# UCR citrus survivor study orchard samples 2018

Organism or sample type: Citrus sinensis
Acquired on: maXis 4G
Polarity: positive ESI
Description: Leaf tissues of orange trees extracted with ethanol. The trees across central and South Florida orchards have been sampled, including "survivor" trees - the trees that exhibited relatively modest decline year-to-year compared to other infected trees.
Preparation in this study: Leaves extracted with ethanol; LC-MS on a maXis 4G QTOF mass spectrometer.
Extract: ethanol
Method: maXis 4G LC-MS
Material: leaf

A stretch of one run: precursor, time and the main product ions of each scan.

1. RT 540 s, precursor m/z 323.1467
323.1451=829 | 321.1992=127 | 321.1267=81 | 309.1038=137 | 302.1850=84 | 300.8891=79 | 299.0900=193 | 297.1078=104 | 297.0834=153 | 290.0810=92 | 285.0360=135 | 283.1293=81 | 282.0760=292 | 281.0760=999 | 271.0984=247 | 255.0621=262 | 254.0935=102 | 253.1293=89 | 253.0408=112 | 239.0673=305 | 236.1067=114 | 229.0785=84 | 229.0591=84 | 222.1954=102 | 215.1054=81 | 213.0551=84 | 196.0738=79 | 195.1431=86 | 195.0494=99 | 187.1122=81 | 167.1129=79 | 149.0208=107 | 146.0992=125 | 133.0671=92 | 105.0665=76 | 85.0626=94

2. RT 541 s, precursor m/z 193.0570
193.0549=322 | 187.9673=242 | 186.0708=201 | 185.0600=274 | 185.0206=234 | 184.0560=298 | 179.0534=306 | 175.1117=379 | 175.0255=306 | 171.0419=362 | 170.0390=999 | 169.0209=121 | 165.0682=226 | 161.0353=483 | 157.0421=274 | 150.9355=290 | 149.0975=242 | 147.0357=282 | 143.0226=806 | 136.0529=330 | 135.0427=653 | 135.0251=258 | 130.0376=290 | 129.0550=258 | 128.0614=395 | 115.0280=89 | 112.0054=274 | 106.9408=258 | 97.9917=427

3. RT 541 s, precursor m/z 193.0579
193.0550=545 | 184.9937=230 | 179.0425=482 | 178.0566=281 | 175.1108=149 | 173.0909=258 | 170.0405=999 | 165.0691=224 | 157.0650=166 | 156.0923=132 | 155.0842=230 | 153.0701=144 | 152.0631=138 | 152.0308=666 | 151.0416=505 | 135.0436=344 | 134.0209=230 | 128.0570=195 | 125.9663=69 | 123.9624=121 | 100.9019=126 | 83.0210=190

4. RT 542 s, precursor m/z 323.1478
323.1469=999 | 321.2055=108 | 321.1530=101 | 311.0709=75 | 299.0867=157 | 297.1129=228 | 294.0759=144 | 290.0739=95 | 285.1513=77 | 282.0845=142 | 281.0786=577 | 259.1013=71 | 253.0955=80 | 251.1052=73 | 241.0506=97 | 239.0711=118 | 222.1536=97 | 213.0579=116 | 212.0877=82 | 211.0741=136 | 203.1704=77 | 194.1031=71 | 193.0844=88 | 191.0328=90 | 189.0601=84 | 187.0383=105 | 183.0852=86 | 178.0765=82 | 173.1419=99 | 171.1164=82 | 168.0367=73 | 165.0677=86 | 159.0728=84 | 157.0635=60 | 153.0682=127 | 128.0611=88

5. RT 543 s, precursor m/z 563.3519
563.3506=999 | 561.3840=44 | 557.8879=25 | 545.3410=31 | 529.8348=25 | 463.2764=30 | 457.2985=23 | 456.2151=55 | 435.2589=23 | 433.2861=39 | 431.3278=33 | 429.1873=23 | 421.1768=25 | 416.2644=35 | 398.2588=31 | 381.2868=25 | 341.0157=24 | 339.1573=23 | 336.1633=29 | 332.2184=37 | 330.3353=28 | 321.1487=34 | 319.2143=28 | 314.2234=24 | 301.1234=34 | 299.1018=38 | 285.0384=28 | 279.1942=25 | 262.2159=28 | 243.1130=37 | 220.1334=28 | 213.0540=29 | 205.1955=24 | 194.0845=28 | 129.0526=25 | 116.0726=26

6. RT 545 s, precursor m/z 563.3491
563.3502=999 | 561.3712=48 | 537.3085=28 | 527.3137=39 | 521.3609=28 | 512.7191=35 | 509.2547=63 | 503.2466=33 | 489.2589=32 | 471.6581=29 | 454.7331=28 | 405.1172=44 | 394.2437=33 | 336.2983=27 | 331.2674=59 | 311.0775=27 | 306.9820=34 | 303.1027=32 | 295.1156=36 | 275.1635=42 | 250.0103=29 | 228.0812=28 | 191.0155=37 | 181.1073=35 | 176.0700=32 | 175.1167=33 | 158.9691=33 | 145.1022=31 | 135.1188=31 | 125.0863=31 | 124.0446=29 | 123.0857=48 | 121.0713=34 | 119.0460=31 | 117.0961=30 | 112.0477=35

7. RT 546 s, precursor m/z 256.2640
244.0702=200 | 242.7471=54 | 241.0855=39 | 237.2134=40 | 229.0490=999 | 227.0702=343 | 223.9512=41 | 217.0856=59 | 217.0520=252 | 213.0583=93 | 205.0498=522 | 203.0312=87 | 202.0914=42 | 202.0287=101 | 201.0558=215 | 200.0428=77 | 197.0610=43 | 189.0541=273 | 187.1077=47 | 187.0395=81 | 185.0591=40 | 181.0682=66 | 177.0534=83 | 171.0805=70 | 169.0680=39 | 169.0343=51 | 167.1153=39 | 155.0868=47 | 153.1277=63 | 153.0994=60 | 151.1443=47 | 139.0516=46 | 128.0631=58 | 115.0497=39 | 97.0964=46 | 85.1021=37

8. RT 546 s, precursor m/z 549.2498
549.2482=999 | 547.3606=409 | 547.2949=383 | 546.3942=377 | 521.3425=191 | 503.2505=319 | 499.2510=191 | 473.1912=197 | 469.1554=197 | 457.1982=292 | 453.1164=207 | 445.1916=207 | 440.1602=197 | 434.2567=260 | 419.2129=197 | 405.2061=197 | 391.1867=292 | 352.0233=191 | 333.2660=191 | 329.1783=234 | 325.1224=234 | 322.2381=197 | 313.1107=207 | 311.1900=250 | 299.1126=181 | 259.0934=244 | 238.9712=197 | 197.2339=218 | 189.0560=191 | 183.1380=181 | 177.1082=234 | 175.0110=234 | 168.0710=191 | 117.0904=181 | 90.9760=207 | 89.0629=186

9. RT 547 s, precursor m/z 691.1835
689.4664=68 | 689.3838=81 | 649.2637=70 | 647.3013=66 | 590.2438=68 | 579.0574=71 | 537.1358=75 | 518.2643=65 | 469.3080=66 | 467.3543=68 | 451.0987=90 | 447.2846=123 | 437.0906=180 | 436.0941=205 | 435.0888=666 | 434.1010=328 | 433.0927=999 | 380.2343=93 | 335.0234=95 | 325.0708=65 | 295.1543=66 | 286.0720=85 | 282.0756=66 | 281.0786=409 | 280.1410=65 | 278.2180=113 | 272.9613=66 | 260.0984=68 | 259.0976=68 | 257.1967=80 | 229.0883=121 | 184.0491=65 | 183.0979=83 | 183.0427=88 | 181.0862=95 | 101.0578=75

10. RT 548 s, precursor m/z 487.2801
487.2838=999 | 485.3569=77 | 477.2805=51 | 472.2160=78 | 471.3520=69 | 471.2205=132 | 466.2547=56 | 439.3542=55 | 433.1698=51 | 415.1900=59 | 408.1912=69 | 379.2944=86 | 371.2206=58 | 361.2905=71 | 340.2997=85 | 339.2882=66 | 317.2276=59 | 310.1093=74 | 285.1125=122 | 259.0977=363 | 255.1199=52 | 251.0784=70 | 246.1241=53 | 243.0998=55 | 231.0901=59 | 229.0868=121 | 223.0309=52 | 222.0981=70 | 219.0632=169 | 189.0513=70 | 184.9884=55 | 148.9970=182 | 144.0665=52 | 142.0940=49 | 139.1456=55 | 80.9502=56

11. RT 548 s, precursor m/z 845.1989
843.5259=64 | 840.2204=37 | 836.4642=35 | 786.2793=35 | 631.3395=33 | 618.3483=37 | 599.4016=38 | 588.3895=35 | 523.3864=33 | 514.1697=35 | 451.1089=89 | 437.1878=42 | 437.0963=105 | 436.1013=102 | 435.3097=179 | 435.0927=406 | 434.3034=206 | 434.0961=243 | 433.2907=42 | 433.0932=999 | 432.2911=149 | 431.3144=32 | 429.0529=47 | 346.0739=36 | 335.0233=114 | 312.2036=51 | 286.0722=34 | 246.0049=33 | 238.1797=34 | 230.0299=34 | 183.0984=51 | 180.9465=32 | 171.0954=38 | 142.0752=31 | 136.9261=33 | 109.0626=38

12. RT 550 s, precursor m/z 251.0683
251.0686=999 | 235.1381=78 | 229.0036=94 | 223.2077=115 | 222.1215=81 | 219.8000=69 | 209.1278=128 | 207.1014=75 | 207.0656=156 | 196.0711=137 | 195.0593=165 | 194.0501=106 | 193.0846=190 | 191.0666=131 | 183.1007=91 | 180.9973=75 | 176.0643=103 | 160.1178=100 | 153.1290=103 | 145.1107=134 | 144.0161=87 | 135.0011=125 | 115.0207=91 | 113.0584=44 | 95.0840=194

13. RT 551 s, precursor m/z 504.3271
504.3255=999 | 502.3470=106 | 501.8104=125 | 501.3578=222 | 468.3434=87 | 467.3359=84 | 465.3021=94 | 429.2863=106 | 393.6859=94 | 391.2157=84 | 355.1083=84 | 349.1456=97 | 333.1869=82 | 317.0988=87 | 315.1245=84 | 311.1838=89 | 308.7307=130 | 295.1999=109 | 290.0813=104 | 287.9927=82 | 281.0809=488 | 266.0872=89 | 265.0853=181 | 259.0967=456 | 251.0655=169 | 243.1652=89 | 243.1035=174 | 241.0679=92 | 213.0629=84 | 181.0816=109 | 165.0903=94 | 163.1444=176 | 151.0777=176 | 128.9841=97 | 125.1014=130 | 123.0475=118

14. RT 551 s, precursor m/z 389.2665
389.2683=999 | 387.3285=176 | 387.1942=96 | 373.3100=80 | 371.2570=275 | 360.1149=122 | 357.2100=145 | 349.1370=527 | 333.1416=99 | 328.1615=93 | 308.9074=96 | 307.8185=114 | 299.1424=88 | 273.0368=117 | 264.0753=101 | 261.2607=96 | 254.0222=93 | 229.8202=93 | 229.1266=112 | 229.0190=192 | 214.0931=88 | 197.0776=104 | 193.0792=86 | 189.0158=86 | 185.8028=88 | 166.0797=91 | 164.0692=88 | 162.0558=265 | 162.0226=104 | 147.0451=140 | 133.1068=88 | 131.0720=91 | 125.1151=112 | 121.0911=91 | 105.0682=91 | 77.0345=101

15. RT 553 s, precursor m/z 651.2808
651.2869=999 | 649.4341=359 | 649.3250=161 | 606.2384=317 | 605.2424=498 | 574.2264=284 | 573.2139=211 | 546.2164=147 | 545.2278=490 | 535.2457=181 | 521.3526=150 | 517.2241=376 | 499.2108=306 | 490.1995=220 | 487.2504=164 | 471.2216=198 | 462.2072=217 | 461.1964=178 | 447.1884=203 | 442.2168=147 | 401.1777=164 | 391.2782=114 | 353.2686=261 | 339.1280=242 | 336.1923=122 | 327.1570=156 | 325.1900=114 | 323.1524=128 | 321.1509=175 | 317.0490=128 | 290.1134=114 | 273.0709=136 | 259.0983=153 | 201.0672=117 | 147.0660=142 | 136.0454=122

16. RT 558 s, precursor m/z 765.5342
765.5322=999 | 763.4890=16 | 587.7885=12 | 582.9793=10 | 571.2499=10 | 562.9988=10 | 561.2880=11 | 538.3531=13 | 538.2114=13 | 535.2359=9 | 518.7424=9 | 518.6560=12 | 507.2075=9 | 477.2301=14 | 476.1552=10 | 449.2428=9 | 418.1311=10 | 412.2354=10 | 411.1971=12 | 340.0690=10 | 339.2220=15 | 330.1186=9 | 305.2693=13 | 289.1362=10 | 281.1835=9 | 281.0751=17 | 278.1505=13 | 274.0153=9 | 221.9899=10 | 213.1131=14 | 183.0810=11 | 181.0856=9 | 180.0041=11 | 163.1517=12 | 163.0384=15 | 89.0607=11

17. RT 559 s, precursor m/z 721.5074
721.5071=999 | 647.1859=6 | 628.6769=7 | 599.8037=6 | 599.5082=31 | 597.4890=6 | 542.3940=6 | 541.3955=14 | 531.2095=7 | 497.6930=6 | 495.0902=6 | 493.3352=9 | 478.3254=7 | 470.3452=6 | 437.2931=7 | 413.3203=6 | 412.7650=6 | 399.7524=7 | 394.2911=8 | 379.0420=8 | 370.2448=10 | 339.2203=8 | 316.6585=6 | 314.6589=6 | 313.1718=8 | 281.1736=14 | 265.1432=7 | 263.2373=6 | 199.1159=7 | 163.0371=7 | 151.0076=8 | 133.1006=8 | 132.0733=8 | 123.0439=6 | 107.0832=7 | 101.0638=7

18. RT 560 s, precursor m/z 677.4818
677.4811=999 | 675.4443=14 | 635.2264=7 | 562.3594=6 | 503.8286=13 | 502.8298=10 | 502.3294=24 | 501.9044=6 | 501.8343=54 | 501.3304=224 | 500.8902=7 | 500.8271=380 | 496.2845=7 | 486.8193=10 | 464.3579=7 | 461.0930=9 | 449.7566=6 | 448.7248=8 | 402.2877=8 | 373.7498=23 | 345.7336=8 | 345.2536=7 | 345.2200=6 | 344.6967=6 | 331.1988=7 | 330.1980=9 | 317.7036=9 | 317.2143=9 | 308.6879=6 | 301.1984=6 | 297.6947=11 | 294.1974=6 | 288.6924=7 | 209.0582=6 | 170.0897=7 | 109.1014=6

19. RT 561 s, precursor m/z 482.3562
480.3260=20 | 479.3427=55 | 466.3463=30 | 465.3430=34 | 453.3404=42 | 426.3176=44 | 425.9879=20 | 425.8085=21 | 425.3242=36 | 409.3322=26 | 408.3268=32 | 398.2776=31 | 397.2802=140 | 369.2866=102 | 368.7732=36 | 353.2604=25 | 352.2617=31 | 341.2717=20 | 340.2635=82 | 295.2358=48 | 295.1513=20 | 285.1971=40 | 284.2004=215 | 267.2465=38 | 259.0985=22 | 251.0704=38 | 239.1792=47 | 228.1779=36 | 227.1754=220 | 200.1873=30 | 199.1817=157 | 171.1150=70 | 154.1574=46 | 143.1196=46 | 87.0994=74 | 86.0964=999

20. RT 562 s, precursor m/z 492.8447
492.8416=429 | 491.3109=36 | 484.3238=45 | 483.8398=34 | 479.8480=55 | 479.5689=36 | 479.3478=240 | 478.8447=360 | 436.7997=64 | 436.3033=129 | 423.3057=50 | 422.8062=115 | 422.2982=146 | 413.8025=54 | 366.2665=67 | 355.7415=33 | 340.1974=31 | 337.7636=30 | 335.1925=29 | 313.1879=30 | 303.7019=30 | 269.0789=41 | 267.0990=100 | 266.0959=32 | 265.1575=34 | 265.0872=208 | 251.0620=62 | 227.1726=32 | 199.1814=38 | 94.0427=33 | 87.0991=139 | 86.0961=999

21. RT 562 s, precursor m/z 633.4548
633.4553=999 | 630.5062=7 | 630.4102=5 | 612.4741=7 | 519.2711=6 | 513.2711=7 | 509.8030=6 | 503.8369=12 | 502.8263=15 | 501.8365=44 | 501.3269=71 | 500.8305=103 | 498.6630=5 | 486.8322=7 | 453.2603=5 | 434.7447=5 | 430.2825=7 | 425.2159=7 | 420.3062=6 | 402.2800=6 | 306.0855=5 | 302.6865=5 | 299.1317=6 | 294.1845=5 | 241.1519=5 | 221.0891=9 | 209.1113=6 | 192.0042=7 | 181.9008=5 | 171.0421=6 | 116.0674=5

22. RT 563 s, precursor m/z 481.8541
480.3391=66 | 479.3577=136 | 479.3264=103 | 464.3877=58 | 451.2724=66 | 425.8139=65 | 425.3080=123 | 372.1130=126 | 368.7634=108 | 353.3109=94 | 327.0568=56 | 323.2437=65 | 323.1778=58 | 308.9412=81 | 292.1780=68 | 281.1292=60 | 269.0831=229 | 253.1087=63 | 252.0684=116 | 251.0706=989 | 229.0916=77 | 227.1770=271 | 224.9892=56 | 211.1795=126 | 205.1001=63 | 203.1743=56 | 201.0571=68 | 199.1803=123 | 190.1689=66 | 165.0930=79 | 163.1149=124 | 154.1570=61 | 143.1124=140 | 123.1201=61 | 95.0478=69 | 86.0965=999

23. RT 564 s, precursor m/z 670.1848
654.1738=612 | 653.1785=509 | 652.1736=999 | 595.1556=163 | 594.1550=347 | 593.1528=293 | 592.1509=711 | 565.1360=95 | 564.1573=90 | 552.1393=108 | 550.1392=111 | 549.1254=127 | 547.1185=233 | 546.1443=105 | 535.1372=83 | 533.1373=151 | 522.1269=149 | 521.1372=163 | 520.1317=228 | 519.1558=67 | 507.1421=64 | 506.1309=104 | 505.1356=213 | 504.1361=98 | 493.1281=94 | 492.1240=99 | 491.1265=146 | 490.1174=226 | 489.1117=136 | 488.0997=74 | 479.1125=85 | 477.0993=80 | 476.1123=83 | 462.0818=93 | 345.2403=130 | 163.0726=66

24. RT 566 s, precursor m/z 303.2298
303.2318=999 | 301.2043=46 | 292.0789=56 | 290.0830=56 | 288.0385=21 | 287.0345=46 | 284.2435=31 | 281.9525=79 | 280.8332=46 | 280.6912=62 | 274.0656=142 | 271.7018=108 | 269.0665=54 | 268.0950=73 | 258.0732=46 | 248.0029=33 | 245.1190=148 | 245.0810=73 | 244.8458=27 | 240.0948=69 | 238.8716=27 | 217.1059=58 | 191.0641=58 | 187.0932=56 | 175.1480=52 | 175.0336=60 | 149.0602=64 | 131.0423=69 | 113.0613=67 | 104.9756=44

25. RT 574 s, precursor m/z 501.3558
501.3565=999 | 499.3651=129 | 499.3022=169 | 498.3468=72 | 481.3451=111 | 474.6743=101 | 465.2518=64 | 461.3395=64 | 448.3951=66 | 417.1739=67 | 414.2339=66 | 410.3355=64 | 394.1288=79 | 355.1302=70 | 353.3212=75 | 352.6528=83 | 344.1609=70 | 267.0301=67 | 259.0937=290 | 243.0987=143 | 237.1198=66 | 227.1112=72 | 226.0593=72 | 221.0902=75 | 218.0654=67 | 212.1306=77 | 205.0500=64 | 201.9971=70 | 177.0392=67 | 163.1465=91 | 150.0994=87 | 148.9962=83 | 145.1011=129 | 142.0829=97 | 140.0679=67 | 131.0089=91

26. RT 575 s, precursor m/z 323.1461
323.1480=999 | 321.2031=118 | 318.7051=71 | 318.1745=52 | 317.9117=53 | 299.0941=71 | 297.1140=56 | 292.1444=60 | 284.1357=52 | 282.0823=75 | 281.0772=348 | 280.0898=53 | 279.8811=66 | 272.0951=55 | 271.0989=52 | 264.2053=60 | 255.0640=130 | 253.0876=56 | 251.1217=64 | 241.0835=52 | 241.0498=93 | 239.0687=146 | 227.0656=61 | 213.0566=91 | 212.0879=52 | 207.0997=53 | 198.1109=66 | 192.1822=55 | 191.0268=58 | 183.1157=53 | 135.1526=53 | 133.0994=52 | 131.0727=52 | 117.0737=52 | 97.1025=53 | 84.9586=58

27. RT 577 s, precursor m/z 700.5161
700.5224=999 | 698.4265=76 | 697.4339=118 | 697.3763=149 | 684.5072=117 | 683.5090=198 | 682.5090=320 | 679.4076=95 | 660.1880=96 | 631.5005=76 | 575.4977=221 | 571.2677=117 | 550.5097=83 | 495.3331=73 | 494.1668=85 | 492.3454=113 | 484.1525=90 | 433.3084=101 | 426.1528=74 | 422.1458=76 | 376.3300=78 | 360.0907=88 | 333.2050=95 | 296.2436=98 | 235.1508=93 | 219.1436=83 | 211.1510=130 | 209.1301=90 | 199.1528=83 | 198.1151=243 | 175.1462=149 | 170.1128=93 | 145.1037=183 | 119.0874=105 | 115.0529=110 | 107.0826=96

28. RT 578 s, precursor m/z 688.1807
686.1781=125 | 685.4756=159 | 685.2038=55 | 668.1683=78 | 644.1868=137 | 643.1887=128 | 642.1922=290 | 602.1749=220 | 601.1703=515 | 600.1735=449 | 599.1716=999 | 583.1732=92 | 582.1753=163 | 566.1544=113 | 564.1585=94 | 558.1902=86 | 557.1752=139 | 556.1866=158 | 555.1860=449 | 528.1541=56 | 527.1460=76 | 526.1352=66 | 508.1258=78 | 499.0982=82 | 498.1038=96 | 497.0997=283 | 484.1557=55 | 483.1586=86 | 482.1477=218 | 481.1393=111 | 469.1160=65 | 467.1262=156 | 455.1125=248 | 454.1133=71 | 453.1121=328 | 424.0626=61

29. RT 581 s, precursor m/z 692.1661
692.1658=999 | 689.4716=74 | 689.3917=70 | 688.4427=79 | 681.1445=64 | 676.4418=53 | 676.1544=68 | 674.1552=142 | 669.1815=79 | 657.1674=57 | 646.8297=71 | 644.1519=58 | 643.1309=75 | 642.1389=84 | 635.1478=62 | 632.1461=113 | 629.1782=55 | 617.1423=64 | 614.1235=116 | 601.1255=54 | 600.1375=68 | 598.1392=139 | 538.1123=55 | 513.2094=64 | 511.1984=55 | 436.3420=106 | 397.6947=59 | 348.1155=72 | 343.0928=87 | 295.1619=58 | 268.1671=51 | 236.1525=58 | 183.0228=53 | 149.0233=60 | 123.0810=50 | 109.0995=51

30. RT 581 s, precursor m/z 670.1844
655.1755=138 | 654.1732=514 | 653.1771=409 | 652.1750=999 | 622.1492=28 | 595.1478=72 | 594.1509=258 | 593.1586=141 | 592.1535=418 | 576.1540=34 | 564.1614=45 | 552.1476=27 | 550.1351=40 | 549.1216=48 | 548.1291=41 | 547.1281=71 | 546.1458=41 | 537.1531=45 | 533.1398=30 | 532.1262=31 | 522.1359=49 | 521.1353=62 | 520.1284=161 | 519.1245=33 | 506.1370=36 | 505.1382=77 | 504.1355=55 | 493.1139=41 | 492.1234=47 | 491.1255=81 | 490.1219=49 | 489.1049=28 | 478.1119=30 | 476.1000=70 | 475.0991=27 | 345.2402=56

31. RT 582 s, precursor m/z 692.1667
692.1678=999 | 681.4782=51 | 677.1678=52 | 677.0007=42 | 676.1535=123 | 675.1425=61 | 674.1679=108 | 663.1472=60 | 660.1509=50 | 645.1315=56 | 644.1195=79 | 643.1339=89 | 642.1404=58 | 633.1505=53 | 632.1428=37 | 618.1351=40 | 616.2715=38 | 616.1437=79 | 615.1382=53 | 614.1303=62 | 601.1418=60 | 599.1322=47 | 598.1539=46 | 593.4611=38 | 549.2686=46 | 508.1410=46 | 469.1252=37 | 466.3319=51 | 459.5528=42 | 436.3285=44 | 435.3097=39 | 434.2240=44 | 280.1216=44 | 269.7921=40 | 159.1301=39 | 107.0860=39

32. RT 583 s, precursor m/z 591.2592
591.2610=999 | 589.3834=10 | 589.2423=14 | 533.2451=32 | 532.2489=54 | 531.2403=71 | 504.2484=9 | 503.2422=21 | 501.2263=10 | 489.2310=20 | 488.2486=36 | 487.2473=143 | 486.2282=11 | 475.2383=15 | 474.2437=21 | 473.2326=48 | 472.2210=19 | 461.2264=17 | 460.2254=12 | 459.2259=29 | 457.2235=9 | 446.2411=29 | 445.2341=30 | 444.2273=31 | 444.1909=10 | 443.2217=13 | 442.2237=9 | 433.2388=10 | 431.2257=13 | 430.2154=9 | 429.2076=25 | 417.2120=10 | 415.1935=14 | 349.1362=18 | 345.2414=12 | 119.0847=12

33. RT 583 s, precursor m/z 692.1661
692.1698=999 | 690.4974=188 | 689.4772=106 | 689.4280=103 | 689.3863=111 | 680.1536=108 | 633.2861=131 | 571.4690=134 | 568.5198=114 | 551.2349=103 | 511.1761=100 | 511.0851=111 | 510.4738=148 | 470.1289=103 | 467.3353=111 | 431.2271=106 | 429.3235=100 | 426.1797=114 | 425.2509=106 | 413.1743=103 | 377.1844=106 | 359.0768=111 | 356.1003=183 | 349.1651=103 | 322.1721=103 | 299.1372=143 | 278.1409=97 | 261.1171=103 | 251.0664=174 | 221.0783=106 | 151.0793=108 | 135.1148=100 | 133.1033=214 | 127.1116=106 | 125.1350=134 | 101.0587=97

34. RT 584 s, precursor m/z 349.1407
349.1453=999 | 347.2517=419 | 347.1288=80 | 347.0201=37 | 292.1176=68 | 283.1113=25 | 277.1058=80 | 254.9727=76 | 237.2486=35 | 237.1135=80 | 229.0822=91 | 228.0497=43 | 219.9847=91 | 211.9558=52 | 200.1806=72 | 175.0341=41 | 163.0314=37 | 152.0669=54 | 149.0164=109 | 111.0831=60

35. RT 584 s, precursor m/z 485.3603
485.3618=999 | 483.3815=104 | 483.3289=82 | 483.2180=49 | 480.8152=39 | 455.2284=34 | 454.3447=61 | 451.0651=44 | 442.2928=43 | 403.1872=38 | 354.1382=36 | 351.2449=54 | 346.2300=36 | 314.2774=33 | 304.7190=35 | 291.2133=36 | 282.0388=46 | 276.9761=35 | 259.0978=175 | 255.0438=44 | 245.1181=55 | 230.0829=50 | 229.0887=62 | 215.8659=43 | 213.0537=32 | 197.0782=65 | 189.0491=33 | 179.1793=39 | 175.0332=50 | 171.0127=33 | 168.0853=33 | 159.0451=34 | 152.9641=37 | 137.0547=45 | 123.0411=32 | 81.0315=35

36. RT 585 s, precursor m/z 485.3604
485.3604=999 | 483.3775=54 | 483.3252=42 | 483.2767=73 | 474.0855=31 | 463.1165=28 | 454.3386=56 | 454.2620=29 | 442.1200=50 | 388.1654=34 | 379.0887=34 | 378.1141=37 | 350.2161=32 | 327.1460=37 | 318.1912=32 | 306.1429=36 | 280.0361=27 | 272.0534=32 | 263.0697=27 | 259.1034=92 | 217.0865=41 | 217.0414=27 | 214.1660=28 | 208.1294=27 | 201.0560=32 | 196.0687=31 | 189.0589=40 | 187.0401=31 | 179.0575=32 | 177.1643=68 | 167.0526=37 | 163.1453=50 | 145.1012=27 | 144.0925=28 | 131.0831=44 | 131.0500=27

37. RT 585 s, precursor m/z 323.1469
323.1494=999 | 321.0294=57 | 311.1830=63 | 311.1259=91 | 305.2173=63 | 299.0896=272 | 297.1118=142 | 282.0805=122 | 281.0784=585 | 279.2237=69 | 273.1674=69 | 270.0901=63 | 259.1018=156 | 257.0990=97 | 255.0671=79 | 243.2103=75 | 242.8284=65 | 241.1032=73 | 241.0406=75 | 239.0696=104 | 236.0873=65 | 205.1283=81 | 198.0687=106 | 191.0781=75 | 187.0729=87 | 185.0564=61 | 175.1448=104 | 173.0962=63 | 155.0790=140 | 123.1208=61 | 120.0963=55 | 119.0492=57 | 115.0520=57 | 109.1002=73 | 85.0986=67 | 83.0858=55

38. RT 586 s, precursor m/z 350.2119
350.2097=999 | 348.2625=431 | 347.2513=93 | 339.0710=131 | 332.6990=102 | 314.7310=112 | 281.0758=124 | 275.0758=57 | 268.0403=86 | 266.1524=51 | 235.0923=86 | 182.9680=83 | 179.0709=57 | 151.0334=83 | 115.0044=112 | 80.0485=112

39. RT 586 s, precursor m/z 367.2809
367.2832=999 | 365.3432=145 | 365.2526=299 | 365.1588=207 | 365.1068=128 | 359.2458=132 | 359.0950=110 | 349.0521=101 | 347.2472=150 | 345.0713=110 | 320.1742=101 | 309.1744=176 | 293.1340=154 | 289.1291=180 | 284.1524=154 | 248.0573=269 | 242.1622=97 | 237.1159=101 | 215.0168=141 | 214.9544=185 | 209.0807=132 | 202.0067=163 | 181.0831=242 | 179.0705=180 | 175.0401=136 | 151.1047=185 | 137.0521=163 | 130.0597=88 | 125.0196=128 | 123.1133=198 | 123.0443=273 | 107.0871=290 | 97.0631=176 | 95.0843=207 | 85.0656=114 | 82.9794=185

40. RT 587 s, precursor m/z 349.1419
349.1445=999 | 347.2606=510 | 347.2242=181 | 341.1994=60 | 337.0617=51 | 326.0541=62 | 323.0551=44 | 314.0742=85 | 307.0982=115 | 305.1277=62 | 223.0974=99 | 215.1761=76 | 213.0565=76 | 203.0491=55 | 179.1052=78 | 165.0830=85 | 159.0470=60 | 123.0441=73
